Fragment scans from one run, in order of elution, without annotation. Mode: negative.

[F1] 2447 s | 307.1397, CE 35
99.0159|6 100.9630|4 112.9605|3 118.9459|2 143.0108|2 145.0829|100 187.0095|6

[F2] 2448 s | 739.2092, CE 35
227.1304|3 255.1077|20 257.1699|9 281.2471|3 283.1228|4 284.0704|59 285.0527|52 309.0416|5 326.1315|4 327.2217|15 339.0707|6 351.1052|5 357.2565|2 393.1349|23 445.1983|2 473.1688|9 557.2614|4 575.2335|100 593.2141|24

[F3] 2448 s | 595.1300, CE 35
172.9489|7 191.0375|4 197.1099|7 223.0943|2 265.1443|3 291.1892|3 327.1949|6 353.1187|6 371.1318|100 389.1372|10 397.1288|17 415.3160|2 576.8763|2

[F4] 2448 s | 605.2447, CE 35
283.1490|4 307.2641|2 323.3109|3 343.2372|5 403.0756|6 461.2311|14 462.3035|37 463.2593|16 504.2064|14 505.2130|6 547.3199|5 561.3102|29 562.3255|100 563.4023|47 571.3685|3 588.3766|3 589.3889|10

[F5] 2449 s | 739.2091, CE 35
227.0536|2 255.0416|17 257.1237|8 283.9821|63 285.1593|57 309.1319|4 326.0418|4 327.1816|16 339.1912|4 351.1283|4 357.2453|3 393.1524|23 429.3301|4 445.3035|2 473.2283|9 557.2407|2 575.2607|100 576.3098|3 593.2686|24

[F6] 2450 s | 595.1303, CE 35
172.9958|4 191.0569|3 197.1067|7 223.1581|4 265.2158|3 291.2285|2 327.2115|4 353.2135|8 371.0454|100 389.2009|11 397.0415|16 576.6478|2

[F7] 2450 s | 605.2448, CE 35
401.2101|2 461.2163|100 462.2976|20 503.2243|24 504.3426|5 543.2173|5 544.7270|3 561.3107|83 562.3315|14 587.1768|2

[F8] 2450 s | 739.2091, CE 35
227.0885|4 255.1561|24 256.1395|8 257.2042|13 258.1600|3 281.1971|3 284.0103|76 285.1262|100 286.2177|19 299.2644|2 309.1023|8 326.0853|3 327.1059|21 328.1118|5 337.0638|3 339.2156|6 351.2712|6 357.0720|4 369.2654|2 393.1578|23 394.1292|12 445.2321|5 446.2690|2 473.1962|7 474.1459|6 557.3216|3 558.3195|2 575.2595|89 576.2610|68 593.2292|22 594.3287|14 705.4733|3 722.4654|3

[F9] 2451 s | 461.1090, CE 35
253.0652|100 415.1438|42

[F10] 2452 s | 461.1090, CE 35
253.0748|100 415.1539|43

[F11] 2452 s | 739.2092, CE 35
227.0842|4 255.0943|25 256.0990|6 257.1482|10 258.0653|2 281.1702|2 283.9767|71 285.0670|85 286.1119|11 309.1193|6 326.1045|5 327.1133|20 328.2455|6 339.1929|5 340.1564|2 350.9909|6 357.2111|4 393.2257|24 394.1879|8 429.3002|2 473.2520|11 474.2658|4 557.1780|2 575.2176|100 576.2258|51 593.1999|25 594.3005|9 722.2213|2

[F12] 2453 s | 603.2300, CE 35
559.3239|100

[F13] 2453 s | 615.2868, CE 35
307.2224|100 407.1947|2 569.1600|6 571.4583|2

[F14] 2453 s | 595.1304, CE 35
172.9962|5 196.9309|5 197.9422|4 222.9736|4 327.1074|3 353.2219|4 371.0796|100 372.1646|28 389.1777|10 397.1594|19 398.2368|3 451.1181|3 533.9142|2 576.8584|3

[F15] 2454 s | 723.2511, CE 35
269.2362|3 307.1306|100 414.2077|2 637.5264|4 704.2109|5

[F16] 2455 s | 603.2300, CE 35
559.2707|100

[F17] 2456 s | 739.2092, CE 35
227.0835|4 255.0016|24 256.1168|7 257.1594|13 258.1332|2 281.1478|3 283.2210|7 284.0558|73 285.0723|89 286.1775|17 309.1790|8 326.2735|4 327.1129|22 328.2161|5 337.0240|2 339.0584|5 351.1875|4 352.1854|2 357.2251|5 363.1241|3 393.1190|28 394.2260|8 411.2955|2 445.2460|5 473.1588|13 474.1107|4 557.2661|4 575.2191|100 576.3178|46 593.2552|30 594.2728|10

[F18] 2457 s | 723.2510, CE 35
307.2055|100 469.0581|4 541.5450|2 618.2292|2 663.0416|3 678.5718|3 690.4565|2 691.3373|5 701.0070|6 704.5063|3 705.9081|4 713.4953|2

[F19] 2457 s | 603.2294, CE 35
559.2723|100

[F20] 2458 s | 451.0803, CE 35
253.1380|100

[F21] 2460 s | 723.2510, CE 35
269.1562|3 307.2423|100 315.0156|2 626.3879|2 627.1258|4 636.2897|4 637.1283|2 669.1457|3 669.9599|2 677.1785|4 678.4131|2 679.4117|5 687.0683|4 691.4764|3 692.4790|4

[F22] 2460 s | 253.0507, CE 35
135.0106|15 180.1527|10 181.0911|3 183.0355|11 185.1106|13 196.0771|10 196.9875|28 198.1460|8 206.8561|11 208.0617|50 209.0347|78 209.9835|12 211.1401|7 222.9706|45 224.1705|100 225.1439|87 226.1188|18 235.2762|6

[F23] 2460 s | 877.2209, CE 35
285.1712|24 341.2740|32 348.2552|11 433.3523|17 462.2238|21 487.3618|17 523.3839|60 547.2487|100 553.3331|71 565.4070|13 568.6922|26 607.1835|34 609.3975|27 610.3459|81 621.4010|73 622.3315|15 627.5309|60 655.6102|15 685.2007|23 702.6616|14 704.2390|36 713.2443|22 714.2211|48 715.4099|86 740.1442|38 745.9081|65 759.0486|20 761.5712|68 791.5254|63 816.2805|39 823.5526|48 832.8454|65 845.7437|40 854.4583|69 855.6099|50 859.2675|54

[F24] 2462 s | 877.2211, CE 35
328.8471|6 341.2159|8 367.3976|11 368.2416|6 445.3771|4 461.1495|14 481.8237|15 505.2568|5 514.0781|6 529.1626|20 534.3901|11 535.9896|4 553.3565|17 578.5431|9 593.4666|10 609.6846|10 610.4611|5 622.4203|16 678.8535|25 701.3756|6 714.9964|26 726.4449|5 731.3206|19 741.4828|18 789.5950|19 800.4661|7 816.6813|10 832.0041|15 833.4701|26 841.8263|6 845.1360|53 846.8967|19 847.5504|5 857.3893|9 858.3834|56 859.4016|100

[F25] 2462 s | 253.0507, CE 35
131.8627|5 135.0081|16 139.1156|2 162.8973|5 166.8978|4 169.0768|3 179.0108|4 180.0950|3 180.9791|2 185.1069|12 193.0144|2 195.0381|3 196.9138|26 197.8504|7 208.0914|36 209.1337|70 210.0587|13 210.9878|5 223.0823|27 224.1231|100 225.0500|82 226.1808|9 235.2357|4

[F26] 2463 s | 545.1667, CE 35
234.1910|7 251.9253|17 252.9688|100 285.2627|7 288.0206|7 290.0833|48 327.2700|7 331.2902|26 340.1823|11 345.9806|10 363.8821|7 384.2845|22 401.2672|95 414.4211|12 425.1937|10 427.2925|11 429.2854|32 456.4395|7 457.2605|10 458.2104|26 459.3339|20 460.9258|15 483.4753|12 485.4168|15 497.7793|16 499.1345|10 501.3765|16 502.0657|7 508.0474|17 509.3041|14 513.4012|8 514.3846|15 516.4105|6 526.3940|9 527.3702|18 535.3390|24

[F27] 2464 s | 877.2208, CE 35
311.2541|6 329.0582|6 341.3465|14 367.1743|9 453.3788|12 477.2044|10 489.9910|19 546.4088|10 548.1884|14 584.6430|6 609.1693|10 610.3962|12 621.3935|9 630.3101|8 631.4489|19 655.3062|44 679.5794|34 691.0295|11 697.2495|6 715.2978|14 740.6658|24 745.6317|10 746.8168|8 754.2266|12 786.9622|24 791.3775|6 792.3430|28 832.2502|13 833.1035|48 841.0341|15 841.7011|9 843.4297|27 845.6120|79 847.5975|13 849.7245|14 859.3989|100

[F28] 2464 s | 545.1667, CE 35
211.0249|9 251.9325|13 253.2000|100 261.1232|22 288.1588|9 290.0272|47 295.0764|14 331.1107|32 335.9347|9 341.3262|22 401.3743|82 404.3986|12 407.0964|12 413.6605|10 415.1116|13 429.2089|22 447.2661|16 459.1907|17 461.1587|11 485.2360|10 495.4523|12 497.6597|10 498.3665|25 499.3475|41 500.4575|45 501.4717|19 507.3286|17 509.1710|22 509.9361|26 512.1304|12 514.0004|11 526.3805|9 527.2277|40 529.4169|10 530.0195|9 535.8483|14

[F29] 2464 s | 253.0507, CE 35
134.9849|15 160.1372|5 165.0465|3 185.0083|3 194.8976|11 196.9977|58 198.1975|14 206.8869|3 208.0802|43 209.1047|90 210.1189|8 211.1165|4 217.0697|2 223.0947|26 224.0354|100 225.1095|79 226.0950|18 235.2182|6 236.0577|3 250.9692|6

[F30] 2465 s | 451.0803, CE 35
253.0639|100

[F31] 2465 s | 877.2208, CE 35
266.9792|47 289.1224|100 341.2098|21 399.3452|14 426.8614|19 475.2048|35 479.3633|17 511.5250|17 552.5714|21 609.6219|32 629.5226|26 642.2713|20 649.3508|19 656.1406|16 710.0633|15 713.5023|28 715.3896|20 726.4827|75 730.0931|24 739.0143|45 755.4075|13 795.8369|26 801.0461|23 813.3090|15 816.6739|47 825.1910|49 826.4764|21 833.2386|22 834.2988|59 841.8989|20 845.2512|21 848.5941|32 854.2277|33 855.9377|27 859.5082|23 863.2416|79

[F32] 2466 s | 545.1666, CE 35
191.1235|8 196.1939|5 211.1286|7 253.0581|100 277.0236|8 288.0148|6 288.9647|6 290.0262|22 291.1446|7 295.0793|10 314.9176|5 321.1603|11 331.3372|6 368.1871|37 383.2885|5 401.3085|68 415.1932|7 418.2125|9 443.3362|6 455.2805|6 456.0820|12 457.3121|14 458.7674|8 461.0920|7 470.2421|5 482.2299|8 485.1552|13 496.0896|13 497.4207|25 498.2633|10 499.4039|17 501.5282|17 507.4570|10 526.1718|8 527.3453|21 528.4326|8

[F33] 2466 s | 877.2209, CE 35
312.2877|8 341.2184|16 374.4247|5 501.3006|6 505.3426|5 547.1623|18 565.1628|23 566.2554|6 572.3174|9 587.4250|13 600.9557|6 609.1546|7 628.3785|7 636.8375|6 656.0218|15 691.3488|13 696.4228|7 714.5947|10 739.2098|15 761.3749|9 763.4559|6 787.6566|15 797.8596|28 808.4796|10 811.5634|12 815.9407|12 839.7042|14 841.3551|6 846.3190|26 847.5428|28 848.5121|24 856.2484|18 859.3820|100 860.4642|33 863.5684|77 868.9251|19

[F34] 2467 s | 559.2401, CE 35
191.0242|3 203.1464|2 205.1420|22 223.0634|2 335.0699|3 367.2668|16 385.2167|4 427.1405|17 469.9475|2 499.3049|63 513.0555|3 515.3989|3 517.2785|100

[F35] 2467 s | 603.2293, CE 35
559.2700|100 560.2462|24

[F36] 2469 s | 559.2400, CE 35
205.0836|21 232.7878|5 334.7820|2 367.2379|22 385.2861|2 427.0924|18 499.3080|73 513.2056|2 515.1501|3 517.3432|100 540.7398|3

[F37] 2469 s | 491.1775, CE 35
179.0426|7 181.0800|3 197.1085|4 204.9527|2 223.1549|11 230.9913|4 241.0808|7 249.1571|46 259.1091|12 267.1737|96 269.0408|12 287.0530|14 297.3503|2 315.2057|47 349.2532|3 393.2464|2 411.1706|5 429.2469|74 431.2584|52 447.1865|9 455.0975|5 463.1992|2 473.2123|100

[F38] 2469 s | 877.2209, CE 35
341.3132|11 385.3526|27 428.3540|11 487.2788|9 492.5284|8 529.3005|38 543.4634|16 553.5604|19 565.2549|30 597.5832|10 613.5629|13 620.0241|11 624.1013|16 669.5036|7 687.9955|10 702.1091|20 715.1695|37 716.2021|29 727.5615|26 730.3401|7 731.5204|11 738.5600|47 744.1601|10 784.5350|24 809.2280|21 833.6644|17 847.2732|18 848.4019|47 854.1205|15 855.2888|23 857.9725|10 859.5088|69 860.4637|25 862.6799|100 863.6818|38 868.6815|40

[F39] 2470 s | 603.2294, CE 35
559.2819|100 560.2808|15

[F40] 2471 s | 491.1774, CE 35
179.1154|5 181.0963|3 197.2024|3 223.1550|9 231.1094|3 241.1755|8 249.0926|43 259.1401|9 267.0529|91 269.0972|8 287.1220|10 315.1525|55 349.0928|4 411.2490|4 429.2200|59 431.2193|55 447.3271|7 455.2393|6 473.2151|100

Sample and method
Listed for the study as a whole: food metagenome, blank sample
Acquired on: LTQ-FT (Thermo Fisher Scientific)
This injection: organism: food metagenome; food: Tofu
Dataset: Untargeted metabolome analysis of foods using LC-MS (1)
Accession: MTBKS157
